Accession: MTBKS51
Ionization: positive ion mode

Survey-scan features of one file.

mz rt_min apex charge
337.234 10.21 4.9e1 -
297.239 10.21 4.8e1 -
151.096 10.23 5.1e1 -
420.325 10.26 7.1e1 -
191.182 10.27 7.4e1 -
128.953 10.30 6.6e1 -
341.266 10.32 5.5e1 -
151.097 10.32 4.5e1 -
184.987 10.36 3.7e1 -
354.284 10.38 4.3e1 -
337.227 10.39 4.4e1 -
297.243 10.39 3.9e1 -
154.987 10.42 5.2e1 -
434.339 10.42 4.3e1 -
154.992 10.45 4.3e1 -
139.988 10.48 4.2e1 -
184.984 10.48 3.6e1 -
346.285 10.50 5.4e1 -
139.991 10.54 3.5e1 -
420.324 10.54 4.4e1 1
184.988 10.54 4.2e1 -
111.984 10.54 3.6e1 -
113.965 10.58 9.1e1 -
128.953 10.60 6.4e1 -
354.278 10.60 3.7e1 -
186.957 10.68 9.0e1 -
154.988 10.68 3.7e1 -
354.278 10.72 3.7e1 -
130.010 10.88 6.3e1 -
154.987 10.88 5.1e1 -
186.961 10.94 7.9e1 -
184.985 10.94 4.1e1 -
186.957 10.97 8.0e1 -
141.959 11.04 6.2e1 -
186.956 11.05 7.4e1 -
182.973 11.09 5.2e1 -
130.010 11.11 6.9e1 -
154.992 11.11 3.8e1 -
154.986 11.12 4.4e1 -
139.988 11.17 4.9e1 -
110.019 11.19 7.6e1 -
186.957 11.22 7.7e1 -
141.964 11.22 6.4e1 -
184.986 11.27 4.8e1 -
154.993 11.31 4.3e1 -
186.961 11.31 8.1e1 -
141.964 11.42 6.0e1 -
184.984 11.49 4.4e1 -
141.962 11.53 7.2e1 -
186.959 11.55 7.4e1 -
335.275 11.58 3.5e1 -
154.987 11.62 4.6e1 1
572.425 11.82 7.3e1 -
184.987 11.89 6.5e1 -
423.323 11.91 3.6e1 -
158.004 11.93 9.7e1 -
529.404 11.93 3.8e1 -
100.511 11.98 4.8e1 -
380.320 11.98 3.5e1 -
542.419 11.99 4.8e1 -
379.301 12.02 6.0e1 -
366.316 12.04 6.0e1 -
542.413 12.05 5.4e1 -
401.274 12.05 3.5e1 -
498.391 12.07 6.8e1 -
101.071 12.07 4.8e1 -
454.366 12.08 6.9e1 -
573.421 12.08 3.7e1 -
485.374 12.09 4.8e1 -
186.960 12.10 7.1e1 -
586.440 12.10 4.1e1 -
498.384 12.12 7.0e1 -
660.470 12.12 3.6e1 -
572.422 12.13 9.5e1 1
423.322 12.13 5.0e1 -
380.324 12.13 4.5e1 -
616.448 12.14 6.6e1 -
143.961 12.15 3.8e1 -
511.380 12.17 3.8e1 -
498.392 12.18 6.7e1 -
423.328 12.18 5.3e1 -
424.346 12.18 4.2e1 -
454.362 12.19 1.0e2 1
335.278 12.19 7.7e1 -
401.278 12.19 4.5e1 -
396.329 12.20 8.9e1 -
468.375 12.20 3.5e1 -
379.303 12.22 7.5e1 -
410.341 12.24 8.4e1 -
396.323 12.24 8.1e1 -
366.319 12.24 6.9e1 -
291.248 12.24 3.7e1 -
139.989 12.25 7.1e1 -
141.961 12.25 5.8e1 -
380.328 12.25 3.8e1 -
380.318 12.26 5.1e1 -
424.352 12.26 4.2e1 -
528.402 12.28 8.4e1 -
485.378 12.29 4.3e1 -
139.988 12.32 6.8e1 -
130.010 12.33 5.6e1 -
542.407 12.33 3.7e1 -
396.331 12.36 5.1e1 -
498.394 12.39 4.4e1 -
572.418 12.40 3.5e1 -
143.961 12.40 3.5e1 -
184.987 12.42 7.5e1 -
366.312 12.43 3.7e1 1
410.339 12.44 4.8e1 -
115.966 12.46 3.7e1 -
454.368 12.47 4.7e1 -
572.428 12.49 5.0e1 -
440.352 12.50 5.9e1 -
512.396 12.50 4.5e1 -
279.161 12.51 4.4e1 -
186.971 12.56 7.2e1 -
600.447 12.56 4.2e1 -
158.965 12.57 8.9e1 -
143.961 12.57 4.2e1 -
556.432 12.58 5.0e1 -
113.017 12.60 3.8e1 -
140.996 12.60 3.5e1 -
528.402 12.62 4.9e1 -
149.024 12.66 1.3e2 -
186.969 12.68 7.0e1 -
205.087 12.68 3.5e1 -
440.353 12.69 6.2e1 -
279.158 12.71 4.3e1 -
600.452 12.71 3.4e1 -
484.376 12.72 7.2e1 -
468.378 12.72 5.3e1 -
454.370 12.73 5.1e1 -
556.424 12.73 5.0e1 -
143.963 12.74 4.1e1 -
182.965 12.75 4.5e1 -
410.345 12.77 4.2e1 -
484.380 12.78 5.9e1 -
440.356 12.78 5.8e1 -
440.349 12.79 5.1e1 -
182.969 12.83 6.4e1 1
143.961 12.84 4.5e1 -
468.383 12.84 4.8e1 -
223.989 12.84 4.5e1 -
484.375 12.86 5.1e1 -
141.960 12.87 4.7e1 -
484.371 12.88 5.7e1 -
468.378 12.88 5.2e1 -
512.407 12.90 5.3e1 -
113.016 12.90 3.6e1 -
141.988 12.94 4.1e1 -
454.364 12.95 5.1e1 -
115.966 12.95 4.2e1 -
366.320 12.95 4.0e1 -
141.958 12.99 3.8e1 -
141.963 13.00 5.0e1 -
424.359 13.01 4.7e1 -
572.432 13.01 4.1e1 -
512.394 13.03 5.5e1 -
165.987 13.03 3.7e1 -
556.426 13.05 4.2e1 -
141.982 13.06 4.4e1 -
528.399 13.06 5.2e1 -
102.508 13.06 3.5e1 -
182.968 13.08 6.7e1 -
186.974 13.08 6.2e1 -
614.472 13.08 4.2e1 -
572.443 13.08 3.5e1 -
186.980 13.10 5.5e1 -
366.315 13.11 3.7e1 -
223.985 13.12 4.6e1 -
468.380 13.13 4.0e1 -
154.974 13.15 4.3e1 -
570.445 13.15 3.7e1 -
440.349 13.17 4.2e1 -
141.986 13.18 3.7e1 -
512.393 13.19 4.2e1 -
614.458 13.19 3.8e1 -
113.966 13.22 4.3e1 -
572.428 13.23 3.9e1 -
556.421 13.23 3.6e1 -
614.471 13.23 3.9e1 -
454.377 13.25 3.5e1 -
424.351 13.26 4.9e1 -
454.368 13.27 4.2e1 -
482.394 13.28 4.0e1 -
154.974 13.30 5.6e1 -
141.960 13.31 5.6e1 -
556.430 13.31 3.7e1 -
149.956 13.32 4.1e1 -
440.345 13.34 4.2e1 -
366.317 13.34 4.4e1 -
141.982 13.35 5.8e1 -
614.465 13.36 4.4e1 -
158.967 13.38 6.0e1 -
498.395 13.39 4.3e1 1
182.967 13.39 8.9e1 -
223.989 13.39 6.3e1 -
141.987 13.40 5.1e1 -
422.367 13.41 3.8e1 -
149.024 13.42 3.6e1 -
380.322 13.44 4.1e1 -
834.597 13.44 3.8e1 -
440.351 13.45 6.2e1 -
570.447 13.49 4.9e1 -
702.525 13.49 4.2e1 -
154.974 13.50 5.0e1 -
454.370 13.50 4.0e1 -
410.353 13.50 5.9e1 -
424.372 13.51 5.2e1 -
454.365 13.52 4.8e1 -
141.984 13.54 5.5e1 -
468.384 13.54 3.7e1 -
366.313 13.54 3.6e1 -
746.546 13.55 4.6e1 -
482.391 13.56 4.4e1 -
408.356 13.56 3.5e1 -
410.358 13.57 6.0e1 -
614.477 13.57 5.2e1 -
141.961 13.57 4.2e1 -
528.402 13.61 6.1e1 -
141.984 13.61 4.1e1 -
834.597 13.61 6.1e1 -
440.355 13.61 5.7e1 -
223.992 13.61 5.7e1 -
154.974 13.61 5.1e1 -
165.987 13.62 3.5e1 -
158.966 13.66 5.8e1 -
438.386 13.66 5.7e1 -
498.390 13.66 4.1e1 -
436.384 13.66 3.8e1 -
746.543 13.67 9.7e1 -
440.361 13.68 5.7e1 -
141.960 13.69 4.2e1 -
143.961 13.72 7.2e1 -
452.399 13.72 4.1e1 -
335.273 13.72 3.5e1 -
380.324 13.72 3.5e1 -
834.598 13.72 6.2e1 1
440.350 13.73 5.0e1 -
141.986 13.74 6.6e1 -
526.425 13.75 6.3e1 -
600.446 13.75 3.6e1 -
571.459 13.77 3.8e1 -
747.551 13.77 4.4e1 -
396.339 13.77 4.3e1 -
410.349 13.78 7.1e1 -
422.368 13.80 4.3e1 -
462.394 13.80 4.2e1 -
141.961 13.81 4.0e1 -
223.992 13.82 6.5e1 -
450.397 13.82 4.2e1 -
366.316 13.83 4.6e1 -
394.344 13.83 3.7e1 -
424.378 13.84 7.1e1 -
834.594 13.84 5.7e1 -
614.469 13.85 1.0e2 -
468.378 13.86 5.9e1 -
659.504 13.86 4.7e1 -
149.955 13.86 3.5e1 -
468.388 13.87 5.8e1 -
512.405 13.87 5.8e1 -
462.399 13.87 3.5e1 -
394.342 13.88 4.3e1 -
790.567 13.88 8.3e1 1
396.338 13.88 4.9e1 -
527.426 13.88 4.3e1 -
380.319 13.88 3.7e1 -
426.404 13.89 4.1e1 -
450.405 13.90 5.2e1 -
572.438 13.90 4.4e1 -
410.357 13.91 8.3e1 -
424.372 13.91 7.0e1 1
614.479 13.92 1.3e2 -
448.388 13.93 4.4e1 -
716.533 13.93 4.1e1 -
335.273 13.93 3.6e1 -
115.966 13.94 4.6e1 -
422.366 13.94 5.3e1 -
746.544 13.95 8.6e1 1
408.357 13.95 5.7e1 -
702.517 13.96 1.3e2 1
436.386 13.96 5.9e1 -
528.412 13.97 6.4e1 -
571.452 13.99 5.0e1 -
144.986 13.99 4.3e1 -
556.433 13.99 4.1e1 -
527.418 14.00 4.2e1 -
703.526 14.01 4.9e1 -
115.967 14.01 4.5e1 -
412.388 14.01 3.9e1 -
658.493 14.02 1.3e2 1
165.986 14.02 3.7e1 -
528.402 14.03 7.3e1 -
628.509 14.03 4.3e1 -
536.505 14.03 3.7e1 -
482.406 14.04 8.6e1 -
522.496 14.04 3.7e1 -
141.961 14.05 4.1e1 -
616.463 14.05 3.8e1 -
421.341 14.05 3.5e1 -
243.886 14.05 5.1e1 -
396.339 14.05 4.8e1 -
440.351 14.07 5.5e1 -
527.427 14.07 5.1e1 -
584.466 14.07 3.9e1 -
578.560 14.07 3.5e1 -
746.537 14.08 8.2e1 -
158.965 14.08 4.5e1 -
422.360 14.08 4.4e1 -
438.385 14.09 1.1e2 -
526.421 14.10 1.3e2 -
410.356 14.10 7.6e1 -
659.497 14.10 6.7e1 -
478.433 14.10 5.0e1 -
520.477 14.10 4.3e1 -
476.411 14.10 3.9e1 -
526.417 14.11 1.2e2 -
453.402 14.11 4.2e1 -
614.472 14.13 1.5e2 -
396.336 14.14 4.9e1 -
476.419 14.14 4.4e1 -
394.342 14.14 3.7e1 -
450.402 14.15 7.3e1 -
540.438 14.15 4.8e1 -
443.327 14.15 4.2e1 -
488.409 14.15 3.8e1 -
482.395 14.16 1.0e2 -
464.419 14.16 6.6e1 -
113.019 14.16 4.5e1 -
440.418 14.16 4.3e1 -
448.387 14.16 4.1e1 -
466.423 14.16 6.1e1 -
571.460 14.16 5.5e1 -
572.433 14.16 5.3e1 -
584.464 14.16 4.4e1 -
284.906 14.16 4.2e1 1
747.543 14.16 3.8e1 -
570.446 14.17 1.4e2 -
396.342 14.17 5.2e1 -
462.404 14.18 5.8e1 -
478.424 14.18 4.8e1 -
703.524 14.18 4.8e1 -
366.315 14.18 4.4e1 -
536.508 14.18 4.3e1 -
578.543 14.18 4.2e1 -
542.415 14.18 4.0e1 -
590.551 14.18 3.5e1 -
452.402 14.19 1.1e2 -
662.218 14.19 5.5e1 -
498.398 14.19 5.4e1 -
527.417 14.19 4.4e1 -
480.440 14.19 4.0e1 -
451.395 14.19 3.6e1 -
335.274 14.20 4.1e1 -
484.378 14.21 8.3e1 -
487.355 14.21 5.0e1 -
678.237 14.21 4.5e1 1
661.211 14.21 1.2e2 -
465.399 14.21 6.2e1 -
356.385 14.21 4.6e1 -
556.432 14.21 4.6e1 -
412.385 14.21 4.5e1 -
678.247 14.21 3.5e1 -
424.377 14.22 8.3e1 1
186.977 14.23 6.9e1 -
506.454 14.23 3.9e1 -
550.522 14.23 3.7e1 -
574.511 14.23 3.6e1 -
496.420 14.24 7.0e1 -
439.397 14.24 4.2e1 -
504.446 14.24 4.1e1 -
424.382 14.25 7.9e1 -
478.430 14.27 6.8e1 -
615.476 14.27 5.9e1 -
453.405 14.27 4.5e1 -
542.424 14.27 3.9e1 -
570.450 14.27 1.3e2 -
482.403 14.27 1.2e2 -
659.488 14.27 5.2e1 -
548.495 14.27 4.8e1 -
421.345 14.27 4.2e1 -
488.417 14.27 4.0e1 -
498.389 14.28 5.0e1 1
141.961 14.28 3.8e1 -
145.956 14.28 3.8e1 -
335.280 14.28 3.6e1 -
528.410 14.29 7.4e1 -
572.437 14.29 5.0e1 -
366.321 14.29 5.0e1 -
659.502 14.29 4.8e1 -
142.993 14.30 3.6e1 -
477.418 14.30 3.5e1 -
452.408 14.31 1.3e2 -
584.466 14.31 4.7e1 -
530.436 14.31 3.5e1 -
476.408 14.32 5.3e1 -
628.501 14.32 4.8e1 -
508.461 14.32 4.5e1 -
443.329 14.32 4.2e1 -
703.526 14.32 3.9e1 -
